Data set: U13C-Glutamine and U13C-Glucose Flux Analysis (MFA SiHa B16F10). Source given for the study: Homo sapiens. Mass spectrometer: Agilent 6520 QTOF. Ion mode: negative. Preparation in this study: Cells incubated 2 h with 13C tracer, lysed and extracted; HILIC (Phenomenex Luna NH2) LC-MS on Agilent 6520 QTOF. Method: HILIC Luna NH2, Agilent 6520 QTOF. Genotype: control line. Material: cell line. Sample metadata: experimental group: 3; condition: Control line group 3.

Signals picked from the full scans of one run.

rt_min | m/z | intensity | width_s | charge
3.72 | 833.610 | 4.4e3 | 26 | 1
3.74 | 283.263 | 1.4e5 | 19 | 1
3.74 | 281.248 | 8.8e4 | 19 | 1
3.74 | 761.559 | 1.3e4 | 53 | -
3.75 | 467.329 | 1.1e4 | 20 | -
3.75 | 269.248 | 5.5e3 | 15 | 1
3.77 | 279.232 | 7.1e3 | 19 | 1
3.79 | 187.007 | 1.8e4 | 16 | 1
3.79 | 721.499 | 8.2e3 | 53 | -
3.82 | 255.233 | 1.7e5 | 19 | 1
3.82 | 859.612 | 5.0e3 | 21 | 1
3.82 | 261.252 | 4.3e3 | 19 | -
3.84 | 441.315 | 1.3e4 | 20 | 1
3.85 | 753.537 | 2.5e4 | 25 | 1
3.85 | 779.552 | 1.0e4 | 50 | 1
3.85 | 757.549 | 4.8e3 | 28 | -
3.87 | 747.518 | 1.7e5 | 28 | 1
3.87 | 241.216 | 5.5e3 | 22 | 1
3.87 | 311.153 | 5.0e3 | 53 | -
3.89 | 253.217 | 2.2e4 | 20 | 1
3.90 | 750.527 | 2.2e4 | 29 | -
3.90 | 752.530 | 6.4e3 | 49 | -
3.90 | 212.088 | 4.3e3 | 48 | -
3.94 | 283.161 | 7.8e3 | 16 | 1
3.94 | 686.475 | 7.1e3 | 33 | -
3.94 | 297.244 | 4.4e3 | 28 | -
3.95 | 699.559 | 8.4e3 | 28 | -
3.97 | 776.546 | 2.8e4 | 56 | -
3.97 | 758.569 | 6.7e3 | 29 | -
3.97 | 778.548 | 5.3e3 | 57 | -
3.99 | 131.090 | 4.8e4 | 53 | 1
3.99 | 374.137 | 1.1e4 | 90 | -
3.99 | 100.031 | 5.8e3 | 83 | -
4.00 | 310.149 | 3.1e4 | 51 | -
4.00 | 734.531 | 1.1e4 | 37 | 1
4.02 | 315.166 | 2.2e4 | 49 | -
4.04 | 698.556 | 1.8e4 | 28 | -
4.04 | 227.201 | 1.5e4 | 25 | 1
4.05 | 130.087 | 6.8e5 | 52 | -
4.05 | 316.170 | 4.0e5 | 49 | 1
4.05 | 509.287 | 3.1e4 | 26 | 1
4.05 | 181.071 | 2.2e4 | 87 | -
4.05 | 829.640 | 4.0e3 | 21 | -
4.07 | 118.041 | 3.7e4 | 89 | -
4.07 | 375.140 | 2.1e4 | 83 | -
4.07 | 881.518 | 5.0e3 | 23 | -
4.07 | 342.158 | 4.8e3 | 79 | 1
4.09 | 378.146 | 4.9e4 | 51 | -
4.09 | 802.564 | 9.3e3 | 36 | 1
4.09 | 763.526 | 6.1e3 | 24 | -
4.09 | 312.164 | 5.2e3 | 43 | -
4.10 | 269.211 | 5.7e3 | 25 | -
4.10 | 381.152 | 5.1e3 | 41 | -
4.12 | 318.174 | 7.9e3 | 46 | -
4.14 | 801.562 | 1.5e4 | 39 | -
4.15 | 92.035 | 6.0e4 | 68 | -
4.15 | 89.040 | 1.1e4 | 90 | -
4.17 | 105.038 | 1.2e4 | 73 | -
4.17 | 855.504 | 5.2e3 | 23 | -
4.17 | 110.045 | 4.3e3 | 53 | -
4.19 | 379.145 | 1.5e5 | 51 | -
4.20 | 61.021 | 2.7e4 | 76 | -
4.20 | 157.036 | 5.5e3 | 42 | -
4.22 | 883.533 | 4.9e4 | 22 | 1
4.22 | 857.518 | 2.4e4 | 21 | 1
4.22 | 154.062 | 5.3e3 | 54 | -
4.24 | 565.228 | 1.6e4 | 48 | -
4.24 | 184.072 | 1.1e4 | 58 | -
4.24 | 483.272 | 6.0e3 | 27 | -
4.25 | 167.065 | 2.2e4 | 60 | -
4.25 | 149.054 | 1.3e4 | 71 | -
4.25 | 74.024 | 1.1e4 | 68 | -
4.25 | 136.051 | 7.0e3 | 57 | -
4.25 | 564.229 | 6.6e3 | 51 | -
4.25 | 199.170 | 3.9e3 | 30 | -
4.27 | 185.076 | 1.9e5 | 57 | -
4.27 | 377.145 | 5.9e3 | 48 | -
4.27 | 481.257 | 4.3e3 | 27 | -
4.29 | 123.048 | 3.2e4 | 62 | -
4.29 | 859.535 | 2.1e4 | 22 | 1
4.29 | 871.544 | 4.9e3 | 20 | 1
4.30 | 836.529 | 2.6e4 | 20 | 1
4.30 | 833.519 | 2.5e4 | 19 | 1
4.30 | 430.221 | 5.2e3 | 23 | 1
4.30 | 807.506 | 5.0e3 | 18 | -
4.30 | 808.504 | 4.5e3 | 21 | -
4.30 | 869.555 | 4.0e3 | 26 | 1
4.32 | 887.567 | 1.6e4 | 97 | 1
4.32 | 248.972 | 1.1e4 | 202 | -
4.32 | 720.496 | 5.9e3 | 39 | -
4.32 | 810.513 | 5.4e3 | 19 | 1
4.34 | 304.159 | 4.0e3 | 45 | -
4.37 | 885.549 | 6.1e4 | 34 | 1
4.37 | 862.557 | 1.6e4 | 61 | -
4.37 | 835.537 | 6.8e3 | 63 | -
4.37 | 244.137 | 6.3e3 | 24 | -
4.44 | 302.155 | 1.8e5 | 44 | 1
4.44 | 88.041 | 2.5e4 | 96 | -
4.44 | 301.151 | 1.1e4 | 44 | -
4.44 | 269.145 | 7.0e3 | 34 | -
4.47 | 283.122 | 9.4e3 | 11 | -
4.54 | 296.134 | 1.3e4 | 51 | -
4.57 | 269.139 | 7.0e3 | 10 | -
4.60 | 864.560 | 1.8e4 | 58 | 1
4.65 | 861.557 | 2.8e4 | 58 | -
4.70 | 255.132 | 6.3e3 | 36 | -
4.72 | 116.072 | 4.1e5 | 62 | -
4.72 | 470.227 | 4.7e3 | 43 | -
4.77 | 117.075 | 2.7e4 | 62 | -
4.80 | 847.612 | 6.8e3 | 30 | -
4.84 | 171.138 | 6.0e3 | 39 | -
4.87 | 465.173 | 5.0e3 | 63 | -
4.90 | 350.154 | 7.1e4 | 33 | 1
4.90 | 349.150 | 4.3e3 | 32 | -
4.94 | 790.558 | 1.7e4 | 42 | 1
4.95 | 157.123 | 3.2e4 | 38 | 1
4.97 | 895.615 | 3.9e3 | 32 | 1
4.99 | 816.575 | 1.2e4 | 45 | -
4.99 | 344.134 | 8.7e3 | 43 | 1
5.00 | 866.569 | 6.4e3 | 65 | -
5.02 | 165.074 | 4.1e4 | 39 | -
5.04 | 817.578 | 5.7e3 | 51 | -
5.04 | 518.227 | 4.4e3 | 45 | -
5.07 | 164.071 | 3.9e5 | 41 | -
5.07 | 166.076 | 4.2e3 | 36 | -
5.12 | 147.045 | 2.4e4 | 39 | -
5.12 | 283.114 | 1.1e4 | 71 | -
5.12 | 143.107 | 4.3e3 | 49 | -
5.15 | 129.055 | 4.3e4 | 48 | -
5.17 | 390.159 | 4.4e3 | 32 | -
5.19 | 334.130 | 2.1e4 | 37 | -
5.19 | 389.164 | 1.7e4 | 29 | -
5.19 | 192.049 | 1.1e4 | 39 | -
5.20 | 688.491 | 5.3e3 | 45 | 1
5.20 | 519.180 | 4.1e3 | 32 | -
5.20 | 498.288 | 3.9e3 | 40 | -
5.20 | 328.111 | 3.9e3 | 45 | -
5.22 | 356.135 | 5.7e3 | 37 | 1
5.24 | 493.195 | 1.7e4 | 25 | 1
5.24 | 204.085 | 1.5e4 | 36 | 1
5.25 | 323.106 | 1.3e4 | 45 | 1
5.27 | 373.128 | 4.0e3 | 39 | -
5.29 | 229.134 | 1.1e4 | 51 | -
5.29 | 746.512 | 7.4e3 | 44 | -
5.29 | 765.530 | 3.9e3 | 54 | -
5.30 | 289.092 | 4.0e3 | 15 | -
5.32 | 307.112 | 1.5e5 | 47 | 1
5.32 | 310.123 | 3.8e3 | 37 | 1
5.34 | 484.221 | 1.2e4 | 104 | -
5.34 | 329.190 | 5.6e3 | 51 | -
5.35 | 333.093 | 1.2e4 | 46 | -
5.35 | 714.507 | 1.1e4 | 52 | -
5.35 | 764.527 | 7.2e3 | 54 | -
5.39 | 203.082 | 1.1e5 | 35 | -
5.40 | 148.043 | 6.8e4 | 52 | -
5.40 | 615.231 | 1.1e4 | 31 | 1
5.47 | 715.510 | 5.3e3 | 52 | -
5.59 | 239.076 | 5.9e3 | 89 | -
5.60 | 389.152 | 5.4e3 | 5 | -
5.70 | 179.055 | 2.0e4 | 150 | -
5.75 | 370.107 | 1.7e4 | 44 | 1
5.80 | 61.989 | 5.6e3 | 46 | -
5.80 | 316.133 | 5.0e3 | 30 | -
5.84 | 114.056 | 8.4e3 | 55 | -
5.84 | 389.132 | 4.0e3 | 6 | -
5.94 | 804.576 | 5.0e3 | 57 | -
6.10 | 343.089 | 6.4e3 | 68 | -
6.17 | 722.512 | 7.8e3 | 50 | -
6.20 | 130.085 | 1.6e4 | 62 | -
6.24 | 130.053 | 9.3e3 | 67 | -
6.24 | 749.531 | 6.8e3 | 46 | 1
6.25 | 863.565 | 1.2e4 | 53 | -
6.25 | 723.515 | 4.0e3 | 48 | -
6.27 | 599.315 | 4.2e3 | 70 | -
6.29 | 600.314 | 5.6e3 | 71 | -
6.30 | 316.126 | 4.5e3 | 11 | -
6.32 | 597.303 | 4.0e3 | 68 | -
6.34 | 748.527 | 1.3e4 | 45 | -
6.34 | 762.564 | 5.5e3 | 33 | -
6.44 | 389.125 | 8.6e3 | 56 | -
6.55 | 371.059 | 1.5e4 | 25 | 1
6.55 | 353.148 | 8.7e3 | 110 | -
6.67 | 242.079 | 4.0e3 | 89 | -
6.75 | 172.957 | 1.5e4 | 122 | -
6.77 | 316.120 | 5.1e3 | 55 | -
6.79 | 792.571 | 4.5e3 | 65 | -
6.82 | 572.480 | 7.2e3 | 39 | -
6.84 | 154.946 | 1.1e4 | 113 | -
7.07 | 405.155 | 1.3e4 | 112 | -
7.07 | 820.580 | 1.2e4 | 60 | 1
7.07 | 536.503 | 6.5e3 | 39 | -
7.09 | 242.175 | 9.9e3 | 26 | -
7.10 | 596.525 | 8.9e3 | 42 | 1
7.10 | 534.222 | 5.4e3 | 27 | 1
7.10 | 366.149 | 5.1e3 | 39 | 1
7.12 | 202.048 | 6.1e3 | 35 | -
7.12 | 437.168 | 4.3e3 | 26 | 1
7.19 | 939.643 | 5.6e3 | 34 | 1
7.19 | 160.042 | 4.9e3 | 28 | -
7.22 | 834.528 | 5.8e3 | 36 | 1
